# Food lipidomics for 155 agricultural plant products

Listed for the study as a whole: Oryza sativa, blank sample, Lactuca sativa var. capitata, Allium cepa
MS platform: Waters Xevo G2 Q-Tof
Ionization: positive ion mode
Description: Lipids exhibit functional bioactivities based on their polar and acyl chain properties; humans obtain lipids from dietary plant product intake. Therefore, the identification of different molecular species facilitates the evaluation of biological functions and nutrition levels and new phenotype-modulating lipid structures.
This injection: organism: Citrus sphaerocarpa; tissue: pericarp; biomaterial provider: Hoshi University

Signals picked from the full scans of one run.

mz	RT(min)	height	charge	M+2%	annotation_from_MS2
321.115	0.23	1.6e3	-	-
136.076	0.23	4.4e3	-	-
235.145	0.24	6.0e3	-	-
539.169	0.24	5.3e3	-	-
127.041	0.24	4.0e3	-	-
163.075	0.24	3.3e3	-	-
121.066	0.24	2.9e3	-	-
193.087	0.24	1.8e3	-	-
319.083	0.24	1.7e3	-	-
611.196	0.27	2.8e4	1	-	C28H35O15+
303.086	0.27	1.9e4	1	-	C16H15O6+
449.143	0.27	1.3e4	-	-
203.053	0.27	1.3e4	-	-
581.185	0.27	1.2e4	1	-
144.103	0.27	9.3e3	-	-
273.076	0.27	9.3e3	-	-
307.102	0.27	4.6e3	-	-
145.050	0.27	4.0e3	-	-
441.173	0.27	3.6e3	-	-
231.050	0.27	3.5e3	-	-
116.071	0.27	3.3e3	-	-
456.142	0.27	1.9e3	-	-
180.087	0.27	1.8e3	-	-
451.146	0.27	1.7e3	-	-
345.099	0.27	1.5e3	-	-
725.224	0.30	1.3e4	1	13
207.101	0.30	1.0e4	-	-
225.113	0.30	5.5e3	-	-
393.103	0.30	4.9e3	-	-
401.124	0.30	2.3e3	-	-
237.077	0.30	2.2e3	-	-
147.045	0.30	2.1e3	-	-
167.107	0.30	1.8e3	-	-
473.215	0.34	3.1e4	1	-
490.242	0.34	2.8e4	1	-
305.102	0.34	1.6e4	-	-
532.253	0.34	8.1e3	-	-
515.226	0.34	8.0e3	-	-
413.199	0.34	3.9e3	-	-
391.137	0.34	2.1e3	-	-
